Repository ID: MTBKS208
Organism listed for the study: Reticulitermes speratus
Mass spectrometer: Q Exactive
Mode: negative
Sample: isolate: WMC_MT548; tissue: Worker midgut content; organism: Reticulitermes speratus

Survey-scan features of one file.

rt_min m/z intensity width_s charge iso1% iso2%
36.97 729.5893 1.8e4 9 - - -
37.01 882.5159 1.8e4 11 - - -
37.01 407.8606 1.6e4 19 - - -
37.01 782.5304 1.4e4 15 - - -
37.04 540.8224 1.8e4 71 - - -
37.04 539.8226 1.6e4 15 - - -
37.08 325.9057 1.9e4 17 - - -
37.08 562.8122 1.7e4 10 - - -
37.11 816.5747 3.0e4 34 - - -
37.11 772.5841 2.3e4 8 - - -
37.15 627.5305 3.6e4 17 - - -
37.15 295.0429 1.8e4 46 - - -
37.18 323.8996 3.4e4 159 - - -
37.18 233.9462 1.8e4 146 - - -
37.18 241.9458 1.7e4 107 - - -
37.22 980.4617 4.2e4 17 - - -
37.22 958.4691 4.1e4 13 - - -
37.22 906.5308 4.0e4 19 - - -
37.22 377.9373 2.8e4 29 - - -
37.22 1026.4586 1.9e4 13 - - -
37.22 381.9992 1.4e4 21 - - -
37.26 1019.4411 3.0e4 13 - - -
37.26 698.9088 2.0e4 49 - - -
37.26 378.9799 1.8e4 45 - - -
37.26 231.8705 1.6e4 42 - - -
37.29 744.4817 3.1e4 6 - - -
37.29 236.9287 2.0e4 29 - - -
37.33 622.5397 3.4e4 23 - - -
37.33 252.9960 2.1e4 40 - - -
37.33 293.1757 1.6e4 27 - - -
37.33 253.9601 1.3e4 57 - - -
37.39 377.8445 1.4e4 124 - - -
37.43 424.8171 1.8e4 12 - - -
37.43 500.7839 1.7e4 22 - - -
37.46 254.9754 2.2e4 233 - - -
37.46 369.8694 1.3e4 64 - - -
37.49 524.8476 2.1e4 115 - - -
37.49 614.8270 1.4e4 44 - - -
37.49 520.7753 1.4e4 50 - - -
37.53 383.8798 3.1e4 102 - - -
37.53 732.5533 2.2e4 16 - - -
37.53 740.5593 1.7e4 12 - - -
37.53 482.8107 1.4e4 44 - - -
37.56 707.5280 3.2e4 10 1 40 -
37.56 504.8016 2.5e4 54 - - -
37.56 416.8458 2.1e4 23 - - -
37.63 479.1659 3.9e4 369 - - -
37.63 584.8051 1.6e4 46 - - -
37.63 733.5577 1.3e4 16 - - -
37.66 624.5562 3.2e4 30 - - -
37.66 517.8320 2.2e4 284 - - -
37.69 433.8712 3.1e4 163 - - -
37.72 612.5565 2.5e4 14 - - -
37.72 350.8932 1.4e4 44 - - -
37.75 842.5307 3.6e4 16 1 64 -
37.75 644.5380 3.1e4 12 - - -
37.75 713.5951 3.0e4 14 1 39 -
37.75 742.5741 2.5e4 8 - - -
37.75 723.5327 2.0e4 8 - - -
37.75 625.5600 1.4e4 26 - - -
37.75 475.1242 1.3e4 14 - - -
37.78 446.8588 1.3e4 70 - - -
37.82 855.5333 1.5e4 10 - - -
37.82 262.9112 1.4e4 138 - - -
37.82 354.9568 1.3e4 127 - - -
37.82 458.8573 1.3e4 86 - - -
37.86 449.8456 2.6e4 194 - - -
37.86 409.8670 2.2e4 219 - - -
37.86 740.5592 2.1e4 10 - - -
37.89 248.9089 2.1e4 94 - - -
37.89 374.8948 1.5e4 84 - - -
37.89 695.5458 1.4e4 18 - - -
37.89 608.8099 1.4e4 82 - - -
37.89 452.8495 1.4e4 18 - - -
37.96 469.7798 3.0e4 23 - - -
37.96 630.8014 1.7e4 64 - - -
37.96 501.8578 1.3e4 36 - - -
37.99 348.8591 3.0e4 12 - - -
37.99 406.8531 1.5e4 42 - - -
37.99 490.8123 1.4e4 68 - - -
37.99 252.9159 1.3e4 44 - - -
38.02 400.9084 2.9e4 50 - - -
38.02 226.9654 2.5e4 250 - - -
38.06 446.9042 1.7e4 60 - - -
38.12 533.8063 1.6e4 50 - - -
38.12 243.9464 1.3e4 12 - - -
38.16 440.8869 2.2e4 171 - - -
38.19 653.5463 4.0e4 12 - - -
38.19 283.9098 2.1e4 154 - - -
38.19 275.9060 1.8e4 36 - - -
38.19 407.8608 1.6e4 169 - - -
38.19 381.8595 1.4e4 42 - - -
38.26 858.5167 4.0e4 10 - - -
38.26 896.4808 3.4e4 10 - - -
38.26 864.5327 3.3e4 12 - - -
38.26 826.5315 3.2e4 8 - - -
38.26 802.4903 2.1e4 12 - - -
38.26 791.5540 2.1e4 10 - - -
38.26 926.5018 1.9e4 10 - - -
38.26 948.4948 1.7e4 10 - - -
38.26 842.5343 1.4e4 16 - - -
38.26 703.2612 1.4e4 48 - - -
38.26 272.9671 1.3e4 49 - - -
38.30 271.0070 4.2e4 866 - - -
38.30 264.8830 1.6e4 201 - - -
38.33 325.9059 1.7e4 127 - - -
38.33 480.8514 1.6e4 16 - - -
38.33 354.8612 1.4e4 96 - - -
38.33 340.9071 1.3e4 28 - - -
38.40 495.8433 1.4e4 42 - - -
38.43 454.8916 1.3e4 256 - - -
38.46 488.8267 1.8e4 100 - - -
38.46 601.7932 1.5e4 96 - - -
38.50 814.5347 3.2e4 10 1 49 -
38.50 324.9422 1.9e4 116 - - -
38.50 508.2070 1.4e4 12 - - -
38.50 307.9368 1.4e4 22 - - -
38.50 614.8267 1.3e4 16 - - -
38.53 469.1371 2.4e4 198 - - -
38.53 563.1273 1.6e4 84 - - -
38.56 430.8849 1.7e4 152 - - -
38.59 668.5821 2.4e4 14 1 63 -
38.59 322.8933 1.7e4 78 - - -
38.66 546.8394 2.9e4 329 - - -
38.66 412.8640 2.6e4 129 - - -
38.69 308.9603 1.8e4 135 - - -
38.69 393.8928 1.5e4 135 - - -
38.69 552.8568 1.4e4 37 - - -
38.73 838.5358 2.1e4 8 - - -
38.73 682.5296 1.9e4 16 - - -
38.76 294.9530 1.6e4 94 - - -
38.79 780.5901 3.4e4 9 1 52 -
38.79 742.5735 3.1e4 11 - - -
38.79 370.9304 1.4e4 26 - - -
38.82 459.8384 2.4e4 213 - - -
38.85 681.6148 2.4e4 10 - - -
38.85 270.8907 1.7e4 107 - - -
38.85 438.9176 1.5e4 38 - - -
38.88 372.9008 2.8e4 194 - - -
38.88 342.1171 1.8e4 49 - - -
38.88 384.8626 1.8e4 18 - - -
38.88 307.8897 1.6e4 25 - - -
38.92 708.5450 2.5e4 8 - - -
38.92 442.8817 2.2e4 96 - - -
38.92 727.6121 1.6e4 14 - - -
38.92 572.7884 1.3e4 55 - - -
38.95 468.8228 1.5e4 39 - - -
38.95 543.7991 1.4e4 95 - - -
38.95 592.8345 1.4e4 100 - - -
39.03 530.8651 2.1e4 121 - - -
39.03 353.8953 1.8e4 195 - - -
39.03 857.5504 1.4e4 8 - - -
39.06 763.6078 2.9e4 8 - - -
39.06 539.8226 2.5e4 51 - - -
39.06 840.5755 2.0e4 10 - - -
39.06 856.5464 1.4e4 12 - - -
39.12 614.8266 1.5e4 138 - - -
39.18 500.7830 2.7e4 6 - - -
39.22 789.6241 2.9e4 13 1 38 -
39.28 307.8556 2.6e4 16 - - -
39.31 492.8557 1.3e4 35 - - -
39.31 343.8937 1.3e4 161 - - -
39.36 341.8797 2.1e4 125 - - -
39.36 510.7995 1.4e4 18 - - -
39.36 624.7846 1.3e4 18 - - -
39.42 455.8616 4.2e4 220 - - -
39.42 452.8496 1.4e4 14 - - -
39.42 495.8432 1.4e4 62 - - -
39.42 408.8943 1.4e4 40 - - -
39.42 521.8090 1.3e4 78 - - -
39.51 652.5877 1.9e4 13 - - -
39.51 501.8587 1.5e4 49 - - -
39.51 640.5879 1.3e4 9 - - -
39.54 451.8672 1.5e4 63 - - -
39.57 523.8487 1.8e4 52 - - -
39.61 392.9213 1.5e4 150 - - -
39.67 627.5590 1.7e4 13 - - -
39.67 654.5783 1.6e4 10 - - -
39.73 270.9002 1.8e4 262 - - -
39.76 316.9474 2.9e4 326 - - -
39.76 232.9141 1.6e4 199 - - -
39.76 411.8815 1.5e4 40 - - -
39.76 281.9243 1.4e4 33 - - -
39.92 286.9694 2.4e4 249 - - -
39.92 375.8771 1.9e4 35 - - -
39.92 439.8873 1.5e4 173 - - -
39.99 286.8738 1.5e4 290 - - -
40.02 400.8361 1.9e4 175 - - -
40.02 238.9312 1.6e4 184 - - -
40.02 300.9016 1.4e4 71 - - -
40.05 532.7911 1.7e4 101 - - -
40.08 426.9077 2.1e4 14 - - -
40.08 328.9029 1.8e4 195 - - -
40.15 758.6049 3.7e4 12 1 60 -
40.15 484.8694 2.9e4 320 - - -
40.15 837.6451 1.3e4 19 - - -
40.18 425.8412 2.1e4 205 - - -
40.21 500.7834 3.5e4 15 - - -
40.34 562.8134 3.2e4 148 - - -
40.37 391.8869 1.7e4 27 - - -
40.44 468.8953 1.9e4 20 - - -
40.44 711.5588 1.9e4 7 - - -
40.44 292.9866 1.3e4 123 - - -
40.56 254.9053 2.3e4 278 - - -
40.61 456.8618 3.1e4 234 - - -
40.64 307.8556 3.6e4 15 - - -
40.64 260.9157 1.9e4 81 - - -
40.64 411.9524 1.3e4 228 - - -
40.64 608.8097 1.3e4 154 - - -
40.67 462.8789 4.2e4 297 - - -
40.67 320.8859 2.8e4 19 - - -
40.69 452.2933 1.3e4 53 - - -
40.80 453.8203 1.4e4 28 - - -
40.86 416.8825 4.4e4 483 - - -
40.86 516.8169 3.1e4 107 - - -
40.90 309.8564 1.3e4 28 - - -
40.93 428.8378 2.1e4 216 - - -
40.93 474.8359 1.7e4 11 - - -
40.93 500.7832 1.6e4 11 - - -
41.05 789.5474 1.3e4 37 - - -
41.08 500.8434 3.4e4 466 - - -
41.11 468.8231 1.4e4 95 - - -
41.14 302.9431 1.4e4 24 - - -
41.14 401.9252 1.4e4 106 - - -
41.16 391.8514 3.0e4 400 - - -
41.26 796.6215 1.5e4 7 - - -
41.29 257.9542 1.8e4 12 - - -
41.34 496.8252 1.6e4 58 - - -
41.34 474.8384 1.3e4 12 - - -
41.37 282.9061 1.6e4 424 - - -
41.37 320.9524 1.5e4 28 - - -
41.43 354.8404 1.6e4 48 - - -
41.46 358.8511 2.0e4 9 - - -
41.46 335.8614 1.8e4 17 - - -
41.46 498.7838 1.8e4 16 - - -
41.49 494.8265 3.4e4 402 - - -
41.49 510.7998 1.3e4 50 - - -
41.52 471.8354 4.0e4 531 - - -
41.55 822.6358 2.4e4 10 1 59 -
41.60 286.8646 1.8e4 31 - - -
41.60 396.8897 1.7e4 21 - - -
41.60 357.8538 1.6e4 9 - - -
41.66 584.8048 1.9e4 60 - - -
41.75 472.8346 3.2e4 10 - - -
41.75 487.8099 2.1e4 50 - - -
41.75 488.8077 1.4e4 9 - - -
41.77 540.8222 2.0e4 31 - - -
41.77 335.8619 2.0e4 10 - - -
41.77 556.7954 1.5e4 24 - - -
41.80 480.8508 1.5e4 44 - - -
41.83 437.8569 1.6e4 23 - - -
41.86 453.8204 1.3e4 39 - - -
41.89 448.8302 2.7e4 457 - - -
41.89 338.8664 2.2e4 231 - - -
41.89 407.8252 1.6e4 25 - - -
41.91 698.9098 1.4e4 64 - - -
41.94 475.8121 2.1e4 52 - - -
41.97 585.8198 1.6e4 17 - - -
42.00 434.8538 1.3e4 65 - - -
42.03 377.8446 1.5e4 48 - - -
42.05 498.7836 2.7e4 6 - - -
42.05 488.8079 1.9e4 11 - - -
42.05 427.8554 1.6e4 53 - - -
42.10 422.8273 1.4e4 235 - - -
42.16 321.9038 1.7e4 11 - - -
42.16 490.8134 1.4e4 88 - - -
42.18 568.8309 2.0e4 150 - - -
42.29 520.7753 1.4e4 98 - - -
42.39 270.9631 1.4e4 519 - - -
42.42 506.7867 1.3e4 76 - - -
42.48 244.9849 1.3e4 242 - - -
42.57 320.8858 4.5e4 8 - - -
42.65 547.1533 1.4e4 32 - - -
42.68 608.8089 1.4e4 47 - - -
42.82 498.7829 3.6e4 11 - - -
42.82 335.8615 2.7e4 12 - - -
42.82 375.8427 2.6e4 14 - - -
42.82 555.7976 1.8e4 30 - - -
42.82 510.7996 1.7e4 165 - - -
42.85 490.2856 1.3e4 34 - - -
42.85 508.7792 1.3e4 54 - - -
42.93 259.9334 1.6e4 33 - - -
43.04 356.9198 2.1e4 7 - - -
43.04 416.8454 1.4e4 80 - - -
43.04 446.9041 1.3e4 47 - - -
43.07 524.8847 1.3e4 46 - - -
43.17 578.7877 1.4e4 42 - - -
43.17 532.7911 1.4e4 47 - - -
43.20 343.8943 1.5e4 11 - - -
43.32 533.8070 2.0e4 16 - - -
43.41 344.8766 2.2e4 38 - - -
43.41 474.8370 1.3e4 37 - - -
43.49 430.8847 1.4e4 93 - - -
43.51 320.8858 3.9e4 17 - - -
43.66 358.8509 3.7e4 10 - - -
43.66 375.8430 3.7e4 15 - - -
43.66 556.7946 3.3e4 14 - - -
43.66 337.8612 2.2e4 14 - - -
43.66 519.2384 1.9e4 10 - - -
43.66 453.8200 1.6e4 25 - - -
43.66 332.8491 1.5e4 22 - - -
43.66 520.7753 1.5e4 57 - - -
43.66 450.8657 1.4e4 19 - - -
43.66 253.9183 1.3e4 19 - - -
43.86 496.1564 1.4e4 51 - - -
43.93 468.8227 1.3e4 80 - - -
43.95 358.8509 2.9e4 11 - - -
43.95 443.8293 2.5e4 8 - - -
43.95 274.8899 2.3e4 11 - - -
43.95 484.7961 1.4e4 78 - - -
43.98 451.8676 1.3e4 130 - - -
44.05 698.9098 1.4e4 120 - - -
44.10 289.8851 3.2e4 563 - - -
44.16 500.7836 1.6e4 21 - - -
44.24 335.8615 4.2e4 7 - - -
44.24 375.8425 3.5e4 10 - - -
44.24 404.8468 3.0e4 12 - - -
44.24 338.8575 2.6e4 9 - - -
44.24 556.7959 2.5e4 8 - - -
44.24 274.8899 2.2e4 16 - - -
44.27 578.7874 1.3e4 95 - - -
44.27 392.0321 1.3e4 46 - - -
44.30 552.7847 1.4e4 14 - - -
44.39 377.8443 1.4e4 61 - - -
44.39 763.5753 1.3e4 25 - - -
44.42 467.8404 1.3e4 36 - - -
44.45 270.8794 2.3e4 431 - - -
44.51 225.9595 3.3e4 611 - - -
44.51 540.8221 1.3e4 73 - - -
44.60 366.8670 1.4e4 120 - - -
44.69 236.9289 2.0e4 55 - - -
44.78 316.8753 1.7e4 58 - - -
44.84 340.8635 1.5e4 10 - - -
44.87 296.8819 4.3e4 693 - - -
45.09 500.7834 1.8e4 13 - - -
45.13 839.5733 3.3e4 13 1 65 -
45.19 380.8430 1.8e4 208 - - -
45.40 496.1563 1.4e4 124 - - -
45.40 411.8815 1.3e4 31 - - -
45.43 335.8618 1.6e4 12 - - -
45.49 279.8564 2.0e4 381 - - -
45.52 409.0357 1.5e4 143 - - -
45.65 403.8482 3.9e4 696 - - -
45.65 307.9369 1.4e4 108 - - -
46.00 272.8767 1.4e4 93 - - -
46.25 348.9838 3.6e4 608 - - -
46.32 369.8694 1.8e4 240 - - -
46.35 297.8982 1.5e4 141 - - -
46.55 381.8594 1.5e4 184 - - -
46.58 778.5853 2.5e4 11 - - -
46.79 260.9319 1.5e4 41 - - -
46.84 336.8581 2.9e4 6 1 30 -
47.13 487.9712 1.6e4 145 - - -
47.26 300.0046 1.4e4 23 - - -
47.46 275.8792 2.5e4 486 - - -
47.75 488.8070 3.1e4 7 - - -
47.75 335.8614 2.6e4 19 - - -
47.75 358.8508 2.3e4 11 - - -
47.75 349.8669 1.9e4 5 - - -
47.75 459.8042 1.6e4 23 - - -
47.75 334.8640 1.3e4 22 - - -
47.81 335.8906 4.1e4 786 - - -
48.10 512.8336 1.4e4 24 - - -
48.21 520.7754 1.4e4 34 - - -
48.36 336.8582 4.4e4 13 - - -
48.36 459.8038 1.6e4 30 - - -
48.38 442.8116 1.4e4 43 - - -
48.43 350.9103 1.4e4 10 - - -
48.43 502.7601 1.3e4 23 - - -
48.91 521.7729 4.4e4 5 - - -
48.91 334.8633 4.3e4 6 - - -
48.91 484.7877 4.2e4 10 - - -
48.91 404.8461 3.8e4 6 - - -
48.91 582.7442 3.7e4 6 - - -
48.91 305.8604 3.6e4 8 - - -
48.91 424.7967 3.5e4 10 - - -
48.91 375.8424 3.5e4 13 - - -
48.91 274.8898 3.1e4 12 - - -
48.91 472.8332 2.9e4 18 1 27 -
48.91 455.7860 2.9e4 12 - - -
48.91 504.7806 2.5e4 14 - - -
48.91 297.8266 2.4e4 6 - - -
48.91 494.7880 2.1e4 10 - - -
48.91 391.8168 1.9e4 8 - - -
48.91 379.8764 1.6e4 10 - - -
48.91 437.8143 1.4e4 36 - - -
48.91 371.9982 1.4e4 20 - - -
48.91 340.8540 1.4e4 13 - - -
48.91 408.8227 1.4e4 8 - - -
48.97 377.8614 2.5e4 14 - - -
48.97 440.7910 1.7e4 44 - - -
48.97 512.8342 1.4e4 23 - - -
49.02 490.8086 1.5e4 29 - - -
49.02 539.7476 1.3e4 15 - - -
49.09 503.9453 1.6e4 327 - - -
49.14 469.9658 1.4e4 278 - - -
49.16 453.7857 2.2e4 17 1 42 -
49.16 350.9101 1.7e4 6 - - -
49.16 523.7743 1.4e4 11 - - -
49.16 360.8504 1.3e4 35 - - -
